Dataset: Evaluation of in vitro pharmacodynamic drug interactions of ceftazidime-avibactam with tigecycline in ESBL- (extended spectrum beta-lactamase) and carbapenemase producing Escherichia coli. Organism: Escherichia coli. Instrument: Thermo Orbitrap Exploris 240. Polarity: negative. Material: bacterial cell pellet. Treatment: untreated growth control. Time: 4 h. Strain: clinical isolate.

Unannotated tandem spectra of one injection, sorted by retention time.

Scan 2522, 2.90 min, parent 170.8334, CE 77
strong (>30%): 170.833
medium (5-30%): 41.134 42.422 46.756 69.494

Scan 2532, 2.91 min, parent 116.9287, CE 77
strong (>30%): 99.926 116.929
weak (<5%): 47.142 51.329 62.003 67.695

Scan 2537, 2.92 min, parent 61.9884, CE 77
strong (>30%): 61.988
medium (5-30%): 45.994

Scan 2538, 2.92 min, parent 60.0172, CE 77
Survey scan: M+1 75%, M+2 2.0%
strong (>30%): 60.017

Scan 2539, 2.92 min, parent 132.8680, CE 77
strong (>30%): 132.868
weak (<5%): 65.014 96.673

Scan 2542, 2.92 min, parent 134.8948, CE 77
strong (>30%): 92.025 134.894
medium (5-30%): 65.015 66.010 99.926
weak (<5%): 99.047

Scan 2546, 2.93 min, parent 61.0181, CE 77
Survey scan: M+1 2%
strong (>30%): 61.018

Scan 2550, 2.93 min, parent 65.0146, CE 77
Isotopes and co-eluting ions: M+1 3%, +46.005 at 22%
strong (>30%): 65.015
weak (<5%): 64.007

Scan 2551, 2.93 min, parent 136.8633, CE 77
strong (>30%): 136.863
weak (<5%): 59.014 99.926

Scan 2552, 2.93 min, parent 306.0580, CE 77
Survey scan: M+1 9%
strong (>30%): 50.525 55.408 56.233 61.988 81.725 106.318 115.569 149.608 155.609 235.442

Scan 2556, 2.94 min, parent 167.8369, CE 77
strong (>30%): 132.868
medium (5-30%): 167.837
weak (<5%): 52.964 134.963

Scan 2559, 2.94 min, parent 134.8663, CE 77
strong (>30%): 134.866
medium (5-30%): 92.026
weak (<5%): 65.015 66.010 89.103 99.926

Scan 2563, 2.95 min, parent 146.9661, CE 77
strong (>30%): 61.988
weak (<5%): 45.994

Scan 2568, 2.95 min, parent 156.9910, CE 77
strong (>30%): 59.014
medium (5-30%): 79.957 112.923

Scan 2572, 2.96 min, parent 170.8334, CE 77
strong (>30%): 170.834
medium (5-30%): 41.998 51.952

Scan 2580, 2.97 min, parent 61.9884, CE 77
strong (>30%): 61.988
medium (5-30%): 45.994

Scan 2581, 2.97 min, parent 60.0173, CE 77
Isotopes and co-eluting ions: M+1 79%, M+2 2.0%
strong (>30%): 60.017

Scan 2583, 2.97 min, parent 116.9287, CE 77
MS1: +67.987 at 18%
strong (>30%): 99.926 116.929
weak (<5%): 71.051

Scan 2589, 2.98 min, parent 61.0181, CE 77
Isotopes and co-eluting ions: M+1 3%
strong (>30%): 61.018

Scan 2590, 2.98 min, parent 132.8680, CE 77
strong (>30%): 132.868
weak (<5%): 65.015

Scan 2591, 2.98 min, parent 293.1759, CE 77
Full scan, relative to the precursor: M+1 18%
strong (>30%): 220.147 221.155 236.106
medium (5-30%): 192.115 274.882
weak (<5%): 71.014 193.159 257.879 293.178

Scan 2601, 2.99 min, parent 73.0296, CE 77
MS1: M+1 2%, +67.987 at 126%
strong (>30%): 73.030
weak (<5%): 46.081

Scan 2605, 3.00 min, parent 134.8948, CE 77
strong (>30%): 134.894
medium (5-30%): 67.087 92.026 99.926

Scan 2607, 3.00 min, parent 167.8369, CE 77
strong (>30%): 132.868
medium (5-30%): 167.837
weak (<5%): 77.681

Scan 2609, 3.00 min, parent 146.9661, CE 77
strong (>30%): 61.988
weak (<5%): 45.994

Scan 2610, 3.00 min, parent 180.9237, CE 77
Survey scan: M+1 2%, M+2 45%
strong (>30%): 83.025
medium (5-30%): 41.015 92.978 112.923 128.077 180.925

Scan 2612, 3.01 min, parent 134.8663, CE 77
strong (>30%): 134.866
weak (<5%): 92.026 99.926

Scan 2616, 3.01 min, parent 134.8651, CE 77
strong (>30%): 134.866
weak (<5%): 92.025 99.926 116.838

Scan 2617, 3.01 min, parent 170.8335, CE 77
strong (>30%): 170.833
medium (5-30%): 41.987 92.014 115.017

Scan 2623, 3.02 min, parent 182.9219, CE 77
strong (>30%): 83.025
medium (5-30%): 43.226 56.656 97.600 114.921 176.384 182.922

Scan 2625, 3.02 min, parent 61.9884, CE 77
strong (>30%): 61.988
medium (5-30%): 45.994

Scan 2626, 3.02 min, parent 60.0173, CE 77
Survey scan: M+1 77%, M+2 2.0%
strong (>30%): 60.017
weak (<5%): 59.014

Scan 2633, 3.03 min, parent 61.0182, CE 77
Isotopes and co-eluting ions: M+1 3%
strong (>30%): 61.018

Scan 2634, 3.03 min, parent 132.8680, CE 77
strong (>30%): 132.868
weak (<5%): 65.015 106.042 109.048

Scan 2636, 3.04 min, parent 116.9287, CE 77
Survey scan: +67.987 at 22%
strong (>30%): 99.926 116.929
weak (<5%): 45.273 49.231 49.326 52.855 53.112 71.051 108.634

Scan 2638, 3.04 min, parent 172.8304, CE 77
strong (>30%): 136.864 138.860
medium (5-30%): 41.641 47.808 55.658 105.981 157.675

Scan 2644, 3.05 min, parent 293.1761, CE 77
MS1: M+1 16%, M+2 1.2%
strong (>30%): 220.147 221.155 236.105
medium (5-30%): 71.014 192.117 274.882 293.178
weak (<5%): 96.961 193.159 221.182

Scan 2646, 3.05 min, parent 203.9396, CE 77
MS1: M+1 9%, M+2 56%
strong (>30%): 106.041
medium (5-30%): 136.995 137.008 155.970 203.940
weak (<5%): 84.989

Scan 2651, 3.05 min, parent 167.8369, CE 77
strong (>30%): 132.868
medium (5-30%): 167.837

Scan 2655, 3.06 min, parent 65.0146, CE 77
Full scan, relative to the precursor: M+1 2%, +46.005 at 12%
strong (>30%): 65.015
weak (<5%): 54.408

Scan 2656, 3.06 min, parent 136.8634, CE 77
strong (>30%): 136.863
weak (<5%): 76.970

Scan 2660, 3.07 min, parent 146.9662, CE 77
strong (>30%): 61.988
weak (<5%): 45.994

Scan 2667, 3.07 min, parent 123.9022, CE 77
strong (>30%): 123.902
medium (5-30%): 41.015 82.041

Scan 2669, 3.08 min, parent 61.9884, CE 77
strong (>30%): 61.988
medium (5-30%): 45.994

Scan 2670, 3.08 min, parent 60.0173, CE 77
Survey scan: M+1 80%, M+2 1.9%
strong (>30%): 60.017

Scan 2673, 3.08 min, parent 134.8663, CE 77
strong (>30%): 134.866
weak (<5%): 92.026 99.926

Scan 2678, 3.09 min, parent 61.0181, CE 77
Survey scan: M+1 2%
strong (>30%): 61.018

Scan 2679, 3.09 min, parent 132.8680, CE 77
strong (>30%): 132.868
weak (<5%): 65.014

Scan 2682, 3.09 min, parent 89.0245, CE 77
strong (>30%): 43.019 89.025

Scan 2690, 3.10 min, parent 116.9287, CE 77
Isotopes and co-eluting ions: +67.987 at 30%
strong (>30%): 99.926 116.929
weak (<5%): 40.997

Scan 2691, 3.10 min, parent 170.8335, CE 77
strong (>30%): 154.947
medium (5-30%): 52.761 63.517

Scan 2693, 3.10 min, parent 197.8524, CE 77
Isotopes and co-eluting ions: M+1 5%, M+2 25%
strong (>30%): 61.989
medium (5-30%): 67.680 70.708 72.640 80.350 89.775 183.691

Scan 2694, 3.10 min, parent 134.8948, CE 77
strong (>30%): 134.894
medium (5-30%): 75.088 92.026 99.926 132.171

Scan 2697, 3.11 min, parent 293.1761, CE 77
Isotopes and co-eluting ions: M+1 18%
strong (>30%): 220.147 221.155 236.105
medium (5-30%): 192.116 236.134 274.880
weak (<5%): 59.905 71.014 125.079 173.847

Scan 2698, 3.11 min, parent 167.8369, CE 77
strong (>30%): 132.868
medium (5-30%): 167.837
weak (<5%): 41.038 51.249 53.121 82.451 95.459 109.665 117.666 135.273

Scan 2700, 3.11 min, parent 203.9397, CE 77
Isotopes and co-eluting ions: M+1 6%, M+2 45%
strong (>30%): 106.041
medium (5-30%): 65.581 94.329 116.619 138.332 151.949 191.427

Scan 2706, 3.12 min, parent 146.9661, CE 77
strong (>30%): 61.988
weak (<5%): 45.993

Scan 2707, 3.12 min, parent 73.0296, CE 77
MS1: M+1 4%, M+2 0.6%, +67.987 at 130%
strong (>30%): 73.030
weak (<5%): 65.140

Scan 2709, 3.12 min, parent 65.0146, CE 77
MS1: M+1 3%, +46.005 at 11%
strong (>30%): 65.015
weak (<5%): 53.901

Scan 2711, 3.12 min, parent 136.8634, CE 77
strong (>30%): 136.863
weak (<5%): 46.924 92.978 99.927

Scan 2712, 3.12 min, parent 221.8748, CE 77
strong (>30%): 61.988 123.902 159.887
weak (<5%): 179.984

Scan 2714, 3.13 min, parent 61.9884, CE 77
strong (>30%): 61.988
medium (5-30%): 45.994

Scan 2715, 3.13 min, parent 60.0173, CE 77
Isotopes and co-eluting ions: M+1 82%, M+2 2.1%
strong (>30%): 60.017

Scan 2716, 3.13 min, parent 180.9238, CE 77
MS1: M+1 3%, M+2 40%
strong (>30%): 83.025
medium (5-30%): 58.520 64.835 65.511 81.718 112.922 180.924

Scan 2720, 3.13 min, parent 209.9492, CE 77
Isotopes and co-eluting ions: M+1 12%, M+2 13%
strong (>30%): 61.988
medium (5-30%): 209.949
weak (<5%): 57.078 119.227

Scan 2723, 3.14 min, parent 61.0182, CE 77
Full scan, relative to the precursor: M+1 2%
strong (>30%): 61.018

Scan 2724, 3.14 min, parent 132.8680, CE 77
strong (>30%): 132.868
weak (<5%): 106.041

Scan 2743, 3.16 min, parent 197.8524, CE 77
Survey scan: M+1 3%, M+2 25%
strong (>30%): 61.988
medium (5-30%): 197.852
weak (<5%): 61.563 163.624 173.252 179.783

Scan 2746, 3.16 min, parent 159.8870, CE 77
strong (>30%): 61.988
medium (5-30%): 45.491 58.385 88.823 122.334 140.206

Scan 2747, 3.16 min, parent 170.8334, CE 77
strong (>30%): 40.417 41.819 83.696 87.155 119.350 123.571 170.833

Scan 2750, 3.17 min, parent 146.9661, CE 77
strong (>30%): 61.988
weak (<5%): 45.994

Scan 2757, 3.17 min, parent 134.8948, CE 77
strong (>30%): 134.894
medium (5-30%): 92.026 99.926

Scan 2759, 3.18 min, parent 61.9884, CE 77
strong (>30%): 61.988
medium (5-30%): 45.994

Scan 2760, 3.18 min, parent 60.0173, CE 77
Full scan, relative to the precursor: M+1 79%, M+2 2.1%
strong (>30%): 60.017
weak (<5%): 59.985

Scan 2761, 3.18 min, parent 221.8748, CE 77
strong (>30%): 61.988 123.902 159.887
weak (<5%): 65.021 78.920

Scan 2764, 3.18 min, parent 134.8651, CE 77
strong (>30%): 134.866
weak (<5%): 99.926

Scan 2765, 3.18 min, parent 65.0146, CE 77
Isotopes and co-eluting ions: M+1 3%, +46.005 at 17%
strong (>30%): 65.015
weak (<5%): 60.406

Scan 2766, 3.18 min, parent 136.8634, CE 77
strong (>30%): 136.863
weak (<5%): 59.014 122.150

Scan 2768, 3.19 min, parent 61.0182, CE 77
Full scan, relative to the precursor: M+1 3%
strong (>30%): 61.018

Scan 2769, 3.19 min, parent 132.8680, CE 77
strong (>30%): 132.868

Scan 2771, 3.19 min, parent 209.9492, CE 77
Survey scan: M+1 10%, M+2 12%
strong (>30%): 61.988
medium (5-30%): 209.949
weak (<5%): 61.022 70.004 107.984 142.882

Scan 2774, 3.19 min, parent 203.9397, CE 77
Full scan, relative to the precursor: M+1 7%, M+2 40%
strong (>30%): 106.041
medium (5-30%): 61.989 93.984 165.159 179.842

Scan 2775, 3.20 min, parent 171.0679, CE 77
strong (>30%): 170.833 171.068 171.104 171.140

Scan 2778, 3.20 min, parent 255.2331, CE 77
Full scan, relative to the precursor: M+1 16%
strong (>30%): 255.233
weak (<5%): 159.930

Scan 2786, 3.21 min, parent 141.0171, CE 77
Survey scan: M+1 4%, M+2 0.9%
strong (>30%): 59.014

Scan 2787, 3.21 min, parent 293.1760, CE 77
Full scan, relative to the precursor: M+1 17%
strong (>30%): 220.147 221.155 236.106
medium (5-30%): 71.014 192.116
weak (<5%): 130.143 138.153

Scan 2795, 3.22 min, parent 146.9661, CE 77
strong (>30%): 61.988
weak (<5%): 45.993

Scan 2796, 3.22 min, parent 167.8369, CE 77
strong (>30%): 132.868
medium (5-30%): 167.837
weak (<5%): 59.670 82.372 139.162

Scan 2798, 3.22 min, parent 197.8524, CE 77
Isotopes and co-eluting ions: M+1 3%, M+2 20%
strong (>30%): 61.988
medium (5-30%): 47.299 47.908 93.790 106.600 122.762 158.482 166.568

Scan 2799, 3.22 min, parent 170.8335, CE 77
strong (>30%): 144.056 170.834
medium (5-30%): 43.045 65.014 67.039 134.952

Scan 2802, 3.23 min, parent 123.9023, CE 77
strong (>30%): 123.902
medium (5-30%): 41.015 82.031 82.041 94.011

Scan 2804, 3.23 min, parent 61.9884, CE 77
strong (>30%): 61.988
medium (5-30%): 45.994

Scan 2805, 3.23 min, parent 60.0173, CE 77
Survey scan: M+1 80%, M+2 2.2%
strong (>30%): 60.017
weak (<5%): 59.985

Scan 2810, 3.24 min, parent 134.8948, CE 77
strong (>30%): 134.894
medium (5-30%): 99.926 131.854

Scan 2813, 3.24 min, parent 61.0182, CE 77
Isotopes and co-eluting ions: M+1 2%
strong (>30%): 61.018

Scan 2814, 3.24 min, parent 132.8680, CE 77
strong (>30%): 132.868
weak (<5%): 40.020 65.015

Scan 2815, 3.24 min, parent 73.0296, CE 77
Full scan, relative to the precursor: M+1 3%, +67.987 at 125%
strong (>30%): 73.030
weak (<5%): 40.864

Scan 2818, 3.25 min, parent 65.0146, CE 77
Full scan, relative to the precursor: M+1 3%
strong (>30%): 65.015
weak (<5%): 55.785

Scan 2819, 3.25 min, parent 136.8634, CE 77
strong (>30%): 136.863
weak (<5%): 43.980 59.014 76.970 92.977

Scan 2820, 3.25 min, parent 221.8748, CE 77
strong (>30%): 61.989 123.902 159.887
medium (5-30%): 52.975
